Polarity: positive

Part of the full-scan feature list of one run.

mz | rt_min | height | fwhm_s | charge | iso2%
301.893 | 9.87 | 2.0e0 | 4 | - | -
130.008 | 9.88 | 1.0e1 | 6 | - | -
117.938 | 9.88 | 6.1e0 | 3 | - | -
137.990 | 9.88 | 5.9e0 | 4 | - | -
183.967 | 9.88 | 3.0e0 | 5 | - | -
184.986 | 9.89 | 1.9e1 | 8 | - | -
100.011 | 9.89 | 8.1e0 | 3 | - | -
124.962 | 9.89 | 4.1e0 | 5 | - | -
140.958 | 9.90 | 6.1e0 | 2 | - | -
183.089 | 9.91 | 1.0e1 | 2 | - | -
141.963 | 9.92 | 3.5e1 | 8 | - | -
113.017 | 9.92 | 1.3e1 | 6 | - | -
111.988 | 9.94 | 1.8e1 | 3 | - | -
176.973 | 9.95 | 7.1e0 | 3 | - | -
137.965 | 9.95 | 6.1e0 | 5 | - | -
147.972 | 9.96 | 5.1e0 | 4 | - | -
143.044 | 9.97 | 6.1e0 | 4 | - | -
101.011 | 9.97 | 3.1e0 | 5 | - | -
112.518 | 9.99 | 1.2e1 | 6 | - | -
138.975 | 10.00 | 5.1e0 | 4 | - | -
102.127 | 10.00 | 5.1e0 | 6 | - | -
149.984 | 10.00 | 4.8e0 | 6 | - | -
306.903 | 10.00 | 2.0e0 | 5 | - | -
111.985 | 10.01 | 1.9e1 | 3 | - | -
241.888 | 10.01 | 1.7e1 | 6 | - | -
115.965 | 10.01 | 1.6e1 | 4 | - | -
100.013 | 10.02 | 9.1e0 | 6 | - | -
158.005 | 10.03 | 1.5e1 | 5 | - | -
116.976 | 10.03 | 4.1e0 | 4 | - | -
119.087 | 10.03 | 3.0e0 | 6 | - | -
101.507 | 10.04 | 5.1e0 | 7 | - | -
135.126 | 10.05 | 4.1e0 | 4 | - | -
143.967 | 10.05 | 1.6e1 | 4 | - | -
172.000 | 10.05 | 7.1e0 | 4 | - | -
111.520 | 10.06 | 1.5e1 | 11 | - | -
100.513 | 10.07 | 1.9e1 | 6 | - | -
115.968 | 10.07 | 1.6e1 | 4 | - | -
137.990 | 10.07 | 4.8e0 | 4 | - | -
190.946 | 10.08 | 4.1e0 | 3 | - | -
102.093 | 10.09 | 4.1e0 | 8 | - | -
112.521 | 10.10 | 1.0e1 | 6 | - | -
138.983 | 10.10 | 5.1e0 | 4 | - | -
131.973 | 10.10 | 3.0e0 | 6 | - | -
184.990 | 10.11 | 1.9e1 | 4 | - | -
241.896 | 10.11 | 1.7e1 | 5 | - | -
176.971 | 10.11 | 3.0e0 | 5 | - | -
145.961 | 10.12 | 8.8e0 | 5 | - | -
143.961 | 10.13 | 1.8e1 | 6 | - | -
172.003 | 10.13 | 1.2e1 | 5 | - | -
130.012 | 10.13 | 9.1e0 | 10 | - | -
130.971 | 10.14 | 3.8e1 | 7 | - | -
154.989 | 10.14 | 1.4e1 | 5 | - | -
169.984 | 10.14 | 1.1e1 | 5 | - | -
101.071 | 10.14 | 9.1e0 | 4 | - | -
660.362 | 10.14 | 8.1e0 | 3 | - | -
390.336 | 10.14 | 6.1e0 | 3 | - | -
100.510 | 10.16 | 2.5e1 | 25 | - | -
498.312 | 10.16 | 1.0e1 | 6 | - | -
101.014 | 10.16 | 6.1e0 | 4 | - | -
110.518 | 10.16 | 5.1e0 | 4 | - | -
295.249 | 10.17 | 6.1e0 | 4 | - | -
701.355 | 10.17 | 5.1e0 | 5 | - | -
139.993 | 10.18 | 3.1e1 | 8 | - | -
497.327 | 10.18 | 2.2e1 | 5 | - | -
659.365 | 10.18 | 1.7e1 | 6 | - | -
497.311 | 10.19 | 1.6e1 | 5 | - | -
100.012 | 10.19 | 1.0e1 | 3 | - | -
731.300 | 10.20 | 1.3e1 | 5 | - | -
112.518 | 10.20 | 1.2e1 | 11 | - | -
187.969 | 10.21 | 5.8e0 | 4 | - | -
149.026 | 10.22 | 3.0e0 | 5 | - | -
102.141 | 10.22 | 2.0e0 | 6 | - | -
117.960 | 10.22 | 1.1e1 | 5 | - | -
354.286 | 10.22 | 1.0e1 | 4 | - | -
101.510 | 10.22 | 6.1e0 | 4 | - | -
337.235 | 10.23 | 1.1e1 | 5 | - | -
239.887 | 10.23 | 2.0e0 | 2 | - | -
381.262 | 10.24 | 1.0e1 | 4 | - | -
112.983 | 10.24 | 4.3e0 | 4 | - | -
303.886 | 10.25 | 6.1e0 | 4 | - | -
141.961 | 10.26 | 3.8e1 | 6 | - | -
145.937 | 10.26 | 1.0e1 | 6 | - | -
110.969 | 10.26 | 3.0e0 | 3 | - | -
172.966 | 10.27 | 3.0e0 | 4 | - | -
102.126 | 10.27 | 7.1e0 | 6 | - | -
102.015 | 10.27 | 3.0e0 | 4 | - | -
110.020 | 10.29 | 3.4e1 | 51 | - | -
184.988 | 10.29 | 2.1e1 | 5 | - | -
154.992 | 10.29 | 2.0e1 | 3 | - | -
101.012 | 10.29 | 6.1e0 | 2 | - | -
139.990 | 10.30 | 2.2e1 | 10 | - | -
143.965 | 10.30 | 1.8e1 | 6 | - | -
114.020 | 10.30 | 3.0e0 | 4 | - | -
182.982 | 10.31 | 1.5e1 | 5 | - | -
158.004 | 10.31 | 1.5e1 | 6 | - | -
130.007 | 10.31 | 7.1e0 | 3 | - | -
382.261 | 10.31 | 4.1e0 | 3 | - | -
101.067 | 10.32 | 1.1e1 | 4 | - | -
125.983 | 10.32 | 5.1e0 | 3 | - | -
112.960 | 10.33 | 9.1e0 | 7 | - | -
176.978 | 10.33 | 5.1e0 | 5 | - | -
367.643 | 10.33 | 4.5e0 | 3 | - | -
242.872 | 10.33 | 2.0e0 | 4 | - | -
336.266 | 10.33 | 6.1e0 | 7 | - | -
187.966 | 10.33 | 4.1e0 | 7 | - | -
110.524 | 10.34 | 7.1e0 | 7 | - | -
135.114 | 10.34 | 4.1e0 | 4 | - | -
520.285 | 10.36 | 3.0e1 | 6 | - | -
113.018 | 10.37 | 1.4e1 | 12 | - | -
169.982 | 10.37 | 1.3e1 | 5 | - | -
519.130 | 10.37 | 4.1e0 | 3 | - | -
111.116 | 10.38 | 3.7e0 | 4 | - | -
367.150 | 10.41 | 1.8e1 | 4 | - | -
112.522 | 10.41 | 1.2e1 | 6 | - | -
182.201 | 10.41 | 5.1e0 | 4 | - | -
146.982 | 10.41 | 3.9e0 | 5 | - | -
126.959 | 10.42 | 4.1e0 | 4 | - | -
143.965 | 10.43 | 1.5e1 | 3 | - | -
678.372 | 10.43 | 4.1e0 | 4 | - | -
236.167 | 10.43 | 2.0e0 | 5 | - | -
335.264 | 10.44 | 3.4e1 | 5 | - | -
367.158 | 10.44 | 2.4e1 | 4 | - | -
111.122 | 10.44 | 6.1e0 | 5 | - | -
366.648 | 10.44 | 5.1e0 | 4 | - | -
109.520 | 10.44 | 3.0e0 | 4 | - | -
695.421 | 10.44 | 1.7e1 | 3 | - | -
368.145 | 10.44 | 9.0e0 | 5 | - | -
114.974 | 10.44 | 7.8e0 | 5 | - | -
243.896 | 10.44 | 7.1e0 | 5 | - | -
730.306 | 10.45 | 3.4e1 | 4 | - | -
144.984 | 10.45 | 8.1e0 | 8 | - | -
127.971 | 10.45 | 5.1e0 | 3 | - | -
184.986 | 10.46 | 1.4e1 | 4 | - | -
341.276 | 10.47 | 4.1e0 | 5 | - | -
731.286 | 10.48 | 1.8e1 | 8 | - | -
112.517 | 10.48 | 1.6e1 | 5 | - | -
154.991 | 10.49 | 2.0e1 | 10 | - | -
595.288 | 10.49 | 1.0e1 | 7 | - | -
700.369 | 10.49 | 1.0e1 | 7 | - | -
367.649 | 10.49 | 7.7e0 | 5 | - | -
101.510 | 10.49 | 7.1e0 | 9 | - | -
269.180 | 10.49 | 4.1e0 | 4 | - | -
694.415 | 10.49 | 3.5e1 | 11 | - | -
141.962 | 10.50 | 3.8e1 | 5 | - | -
182.987 | 10.50 | 1.8e1 | 4 | - | -
159.966 | 10.50 | 1.1e1 | 7 | - | -
100.011 | 10.50 | 9.1e0 | 3 | - | -
153.986 | 10.50 | 8.5e0 | 4 | - | -
115.967 | 10.51 | 1.8e1 | 13 | - | -
412.204 | 10.51 | 5.1e0 | 5 | - | -
625.210 | 10.51 | 2.0e0 | 5 | - | -
171.993 | 10.52 | 1.1e1 | 12 | - | -
117.966 | 10.52 | 1.0e1 | 4 | - | -
112.963 | 10.53 | 1.3e1 | 3 | - | -
138.978 | 10.53 | 5.1e0 | 7 | - | -
730.287 | 10.55 | 2.4e1 | 5 | - | -
143.964 | 10.55 | 2.3e1 | 5 | - | -
184.988 | 10.55 | 2.2e1 | 4 | - | -
110.519 | 10.55 | 5.1e0 | 3 | - | -
159.972 | 10.56 | 8.5e0 | 3 | - | -
284.898 | 10.56 | 3.0e0 | 6 | - | -
453.247 | 10.56 | 3.0e0 | 2 | - | -
571.263 | 10.57 | 5.1e0 | 4 | - | -
694.402 | 10.59 | 2.0e1 | 8 | - | -
577.295 | 10.59 | 5.1e0 | 5 | - | -
468.304 | 10.60 | 3.0e0 | 2 | - | -
520.576 | 10.60 | 2.0e0 | 4 | - | -
130.008 | 10.60 | 1.0e1 | 3 | - | -
159.966 | 10.61 | 1.0e1 | 4 | - | -
112.955 | 10.61 | 7.2e0 | 6 | - | -
102.034 | 10.61 | 6.1e0 | 6 | - | -
110.526 | 10.61 | 6.1e0 | 3 | - | -
404.339 | 10.62 | 2.0e0 | 5 | - | -
284.898 | 10.63 | 3.0e0 | 6 | - | -
699.359 | 10.65 | 1.5e1 | 4 | - | -
111.984 | 10.65 | 1.5e1 | 3 | - | -
114.019 | 10.65 | 7.1e0 | 4 | - | -
243.212 | 10.65 | 5.1e0 | 4 | - | -
156.997 | 10.65 | 4.2e0 | 7 | - | -
156.968 | 10.65 | 4.1e0 | 5 | - | -
335.266 | 10.65 | 1.8e1 | 8 | - | -
115.969 | 10.65 | 1.5e1 | 2 | - | -
452.259 | 10.65 | 7.0e0 | 3 | - | -
171.149 | 10.65 | 5.1e0 | 4 | - | -
101.506 | 10.66 | 8.4e0 | 6 | - | -
139.989 | 10.67 | 3.0e1 | 5 | - | -
138.977 | 10.67 | 6.1e0 | 4 | - | -
169.984 | 10.69 | 1.3e1 | 6 | - | -
112.521 | 10.69 | 1.1e1 | 3 | - | -
184.984 | 10.70 | 2.4e1 | 4 | - | -
117.965 | 10.71 | 1.1e1 | 5 | - | -
102.129 | 10.71 | 7.1e0 | 4 | - | -
172.002 | 10.71 | 6.1e0 | 4 | - | -
130.004 | 10.71 | 5.6e0 | 6 | - | -
204.981 | 10.71 | 3.0e0 | 3 | - | -
241.890 | 10.72 | 2.0e1 | 5 | - | -
143.967 | 10.72 | 1.9e1 | 4 | - | -
163.994 | 10.72 | 7.1e0 | 4 | - | -
367.163 | 10.72 | 6.1e0 | 6 | - | -
700.379 | 10.72 | 6.1e0 | 5 | - | -
101.014 | 10.72 | 5.8e0 | 3 | - | -
618.237 | 10.72 | 3.0e0 | 5 | - | -
157.035 | 10.74 | 3.0e0 | 7 | - | -
130.969 | 10.75 | 3.6e1 | 38 | - | -
110.018 | 10.75 | 3.6e1 | 6 | - | -
153.983 | 10.75 | 6.1e0 | 4 | - | -
336.273 | 10.76 | 6.1e0 | 4 | - | -
130.010 | 10.76 | 1.1e1 | 7 | - | -
111.522 | 10.77 | 2.5e1 | 50 | - | -
694.418 | 10.77 | 1.4e1 | 5 | - | -
165.998 | 10.77 | 7.1e0 | 5 | - | -
243.884 | 10.78 | 9.1e0 | 6 | - | -
519.330 | 10.79 | 2.9e1 | 3 | - | -
115.968 | 10.79 | 2.0e1 | 10 | - | -
112.517 | 10.79 | 1.5e1 | 9 | - | -
156.969 | 10.79 | 6.1e0 | 3 | - | -
103.076 | 10.79 | 3.0e0 | 7 | - | -
128.952 | 10.80 | 3.3e1 | 4 | - | -
100.015 | 10.80 | 7.1e0 | 5 | - | -
138.976 | 10.80 | 4.1e0 | 4 | - | -
701.357 | 10.80 | 3.0e0 | 4 | - | -
335.275 | 10.81 | 1.9e1 | 3 | - | -
699.390 | 10.81 | 7.1e0 | 5 | - | -
111.524 | 10.82 | 1.5e1 | 5 | - | -
577.290 | 10.82 | 1.2e1 | 4 | - | -
127.973 | 10.82 | 3.0e0 | 3 | - | -
186.965 | 10.82 | 3.5e1 | 6 | - | -
520.902 | 10.82 | 2.0e0 | 3 | - | -
113.018 | 10.83 | 1.1e1 | 4 | - | -
114.967 | 10.83 | 7.1e0 | 7 | - | -
139.992 | 10.84 | 3.0e1 | 18 | - | -
144.979 | 10.84 | 5.1e0 | 6 | - | -
102.019 | 10.85 | 8.2e0 | 6 | - | -
114.980 | 10.85 | 8.1e0 | 4 | - | -
412.227 | 10.86 | 3.0e0 | 4 | - | -
126.965 | 10.87 | 6.4e0 | 5 | - | -
476.284 | 10.87 | 3.5e1 | 4 | - | -
154.992 | 10.89 | 1.7e1 | 3 | - | -
143.962 | 10.91 | 2.7e1 | 14 | - | -
128.957 | 10.91 | 2.4e1 | 7 | - | -
333.146 | 10.91 | 7.1e0 | 5 | - | -
112.960 | 10.93 | 1.3e1 | 3 | - | -
243.891 | 10.93 | 6.1e0 | 6 | - | -
110.521 | 10.93 | 5.1e0 | 6 | - | -
139.991 | 10.93 | 2.9e1 | 4 | - | -
111.986 | 10.94 | 1.5e1 | 10 | - | -
156.962 | 10.94 | 6.9e0 | 4 | - | -
117.934 | 10.94 | 3.0e0 | 6 | - | -
102.090 | 10.95 | 5.1e0 | 6 | - | -
487.253 | 10.96 | 2.4e1 | 11 | - | -
101.510 | 10.96 | 5.8e0 | 4 | - | -
506.272 | 10.97 | 7.6e0 | 4 | - | -
421.166 | 10.97 | 6.1e0 | 4 | - | -
558.174 | 10.98 | 1.7e1 | 7 | - | -
469.250 | 10.98 | 1.4e1 | 7 | - | -
488.249 | 10.98 | 1.1e1 | 4 | - | -
335.145 | 10.98 | 4.1e0 | 3 | - | -
107.077 | 10.98 | 4.1e0 | 4 | - | -
109.100 | 10.98 | 3.0e0 | 4 | - | -
114.979 | 10.99 | 8.5e0 | 5 | - | -
148.971 | 10.99 | 2.0e0 | 5 | - | -
113.022 | 11.00 | 1.6e1 | 3 | - | -
102.016 | 11.00 | 4.1e0 | 5 | - | -
158.003 | 11.01 | 9.1e0 | 8 | - | -
142.992 | 11.01 | 5.9e0 | 6 | - | -
129.956 | 11.02 | 3.0e0 | 4 | - | -
253.920 | 11.02 | 2.0e0 | 4 | - | -
100.016 | 11.04 | 8.9e0 | 4 | - | -
182.199 | 11.04 | 3.0e0 | 5 | - | -
241.887 | 11.04 | 1.5e1 | 4 | - | -
102.033 | 11.04 | 5.1e0 | 10 | - | -
506.258 | 11.05 | 1.1e1 | 3 | - | -
149.947 | 11.05 | 6.7e0 | 4 | - | -
595.311 | 11.05 | 5.1e0 | 2 | - | -
100.955 | 11.05 | 2.0e0 | 7 | - | -
145.954 | 11.06 | 1.3e1 | 9 | - | -
101.013 | 11.06 | 4.1e0 | 3 | - | -
112.518 | 11.07 | 1.2e1 | 5 | - | -
111.987 | 11.07 | 1.1e1 | 3 | - | -
291.204 | 11.07 | 7.7e0 | 3 | - | -
171.152 | 11.08 | 7.1e0 | 4 | - | -
144.991 | 11.08 | 5.1e0 | 6 | - | -
167.987 | 11.08 | 4.1e0 | 6 | - | -
184.993 | 11.09 | 1.8e1 | 5 | - | -
143.046 | 11.09 | 2.0e0 | 4 | - | -
633.206 | 11.09 | 1.9e1 | 5 | - | -
171.993 | 11.09 | 6.1e0 | 6 | - | -
274.865 | 11.09 | 2.4e0 | 6 | - | -
143.963 | 11.10 | 2.1e1 | 2 | - | -
632.208 | 11.10 | 1.6e1 | 4 | - | -
139.995 | 11.11 | 3.2e1 | 14 | - | -
101.507 | 11.11 | 5.1e0 | 5 | - | -
114.019 | 11.11 | 4.1e0 | 4 | - | -
127.969 | 11.11 | 3.0e0 | 8 | - | -
130.970 | 11.12 | 2.8e1 | 16 | - | -
527.239 | 11.12 | 1.2e1 | 7 | - | -
337.279 | 11.13 | 1.2e1 | 5 | - | -
204.981 | 11.13 | 4.1e0 | 4 | - | -
241.887 | 11.14 | 1.5e1 | 4 | - | -
109.026 | 11.14 | 3.0e0 | 4 | - | -
353.280 | 11.15 | 1.1e1 | 4 | - | -
577.285 | 11.15 | 6.1e0 | 4 | - | -
575.223 | 11.15 | 3.0e0 | 6 | - | -
452.247 | 11.15 | 1.4e1 | 3 | - | -
559.171 | 11.15 | 9.1e0 | 5 | - | -
240.109 | 11.15 | 8.1e0 | 5 | - | -
110.524 | 11.15 | 6.1e0 | 3 | - | -
160.989 | 11.15 | 4.1e0 | 5 | - | -
161.974 | 11.15 | 2.0e0 | 4 | - | -
349.170 | 11.15 | 2.0e0 | 3 | - | -
278.227 | 11.16 | 2.0e1 | 6 | - | -
633.214 | 11.16 | 1.7e1 | 7 | - | -
527.245 | 11.16 | 1.0e1 | 4 | - | -
117.961 | 11.16 | 8.1e0 | 6 | - | -
558.186 | 11.16 | 8.1e0 | 4 | - | -
144.980 | 11.16 | 7.1e0 | 4 | - | -
114.012 | 11.16 | 4.1e0 | 5 | - | -
111.986 | 11.17 | 1.4e1 | 5 | - | -
140.998 | 11.17 | 1.4e1 | 6 | - | -
505.274 | 11.18 | 2.4e1 | 5 | - | -
487.258 | 11.18 | 1.7e1 | 6 | - | -
156.990 | 11.18 | 1.3e1 | 3 | - | -
149.024 | 11.18 | 3.0e0 | 2 | - | -
141.961 | 11.19 | 3.3e1 | 8 | - | -
102.092 | 11.19 | 3.0e0 | 3 | - | -
115.969 | 11.20 | 2.3e1 | 18 | - | -
182.973 | 11.20 | 2.1e1 | 8 | - | -
109.972 | 11.20 | 3.0e0 | 4 | - | -
487.258 | 11.21 | 1.7e1 | 6 | - | -
112.962 | 11.21 | 1.3e1 | 4 | - | -
497.306 | 11.21 | 1.3e1 | 5 | - | -
100.009 | 11.21 | 7.3e0 | 8 | - | -
536.285 | 11.21 | 2.0e0 | 3 | - | -
353.276 | 11.22 | 3.0e1 | 8 | - | -
110.520 | 11.22 | 6.1e0 | 5 | - | -
101.009 | 11.22 | 6.1e0 | 2 | - | -
100.511 | 11.23 | 3.4e1 | 53 | - | -
184.987 | 11.23 | 2.1e1 | 13 | - | -
141.000 | 11.23 | 1.5e1 | 6 | - | -
146.990 | 11.23 | 2.0e0 | 3 | - | -
337.274 | 11.24 | 1.5e1 | 7 | - | -
165.988 | 11.24 | 8.5e0 | 5 | - | -
452.237 | 11.25 | 9.4e0 | 4 | - | -
117.966 | 11.25 | 7.1e0 | 3 | - | -
143.966 | 11.26 | 2.6e1 | 15 | - | -
243.886 | 11.26 | 9.1e0 | 3 | - | -
114.974 | 11.26 | 1.0e1 | 4 | - | -
306.901 | 11.26 | 6.1e0 | 4 | - | -
101.066 | 11.26 | 6.1e0 | 4 | - | -
153.009 | 11.26 | 6.1e0 | 5 | - | -
112.518 | 11.27 | 1.2e1 | 4 | - | -
506.259 | 11.27 | 9.1e0 | 5 | - | -
100.017 | 11.29 | 1.0e1 | 4 | - | -
101.017 | 11.29 | 9.1e0 | 5 | - | -
560.179 | 11.29 | 9.1e0 | 4 | - | -
274.870 | 11.29 | 5.1e0 | 4 | - | -
113.019 | 11.31 | 1.4e1 | 10 | - | -
528.258 | 11.31 | 1.0e1 | 3 | - | -
287.141 | 11.31 | 3.0e0 | 5 | - | -
561.185 | 11.31 | 1.5e1 | 5 | - | -
117.963 | 11.31 | 1.1e1 | 2 | - | -
505.262 | 11.32 | 3.2e1 | 14 | - | -
300.987 | 11.32 | 7.1e0 | 5 | - | -
334.262 | 11.33 | 2.3e1 | 4 | - | -
580.287 | 11.33 | 1.7e1 | 5 | - | -
307.197 | 11.34 | 3.0e0 | 5 | - | -
137.972 | 11.35 | 8.1e0 | 4 | - | -
638.213 | 11.37 | 3.0e0 | 4 | - | -
140.996 | 11.37 | 1.8e1 | 10 | - | -
634.209 | 11.37 | 1.0e1 | 5 | - | -
601.268 | 11.37 | 7.1e0 | 5 | - | -
128.955 | 11.38 | 2.6e1 | 23 | - | -
101.509 | 11.38 | 8.1e0 | 2 | - | -
125.970 | 11.38 | 6.1e0 | 6 | - | -
576.262 | 11.38 | 3.0e0 | 3 | - | -
141.963 | 11.39 | 3.4e1 | 5 | - | -
154.992 | 11.39 | 1.6e1 | 6 | - | -
101.072 | 11.39 | 9.8e0 | 6 | - | -
115.969 | 11.40 | 1.7e1 | 8 | - | -
287.634 | 11.40 | 1.0e1 | 5 | - | -
636.209 | 11.40 | 9.6e0 | 6 | - | -
620.284 | 11.40 | 6.3e0 | 8 | - | -
122.966 | 11.40 | 4.1e0 | 4 | - | -
488.251 | 11.41 | 1.8e1 | 5 | - | -
112.521 | 11.41 | 1.5e1 | 7 | - | -
412.217 | 11.41 | 1.3e1 | 9 | - | -
523.652 | 11.41 | 6.1e0 | 4 | - | -
300.987 | 11.41 | 3.0e0 | 6 | - | -
259.213 | 11.42 | 9.4e0 | 5 | - | -
186.956 | 11.42 | 2.2e1 | 3 | - | -
241.887 | 11.42 | 2.0e1 | 5 | - | -
112.968 | 11.42 | 1.1e1 | 2 | - | -
229.048 | 11.42 | 7.0e0 | 3 | - | -
521.746 | 11.42 | 4.1e0 | 3 | - | -
618.650 | 11.42 | 3.0e0 | 4 | - | -
111.842 | 11.42 | 3.0e0 | 7 | - | -
489.275 | 11.43 | 1.1e1 | 5 | - | -
596.317 | 11.43 | 1.0e1 | 6 | - | -
184.990 | 11.44 | 3.2e1 | 10 | - | -
115.966 | 11.45 | 2.0e1 | 9 | - | -
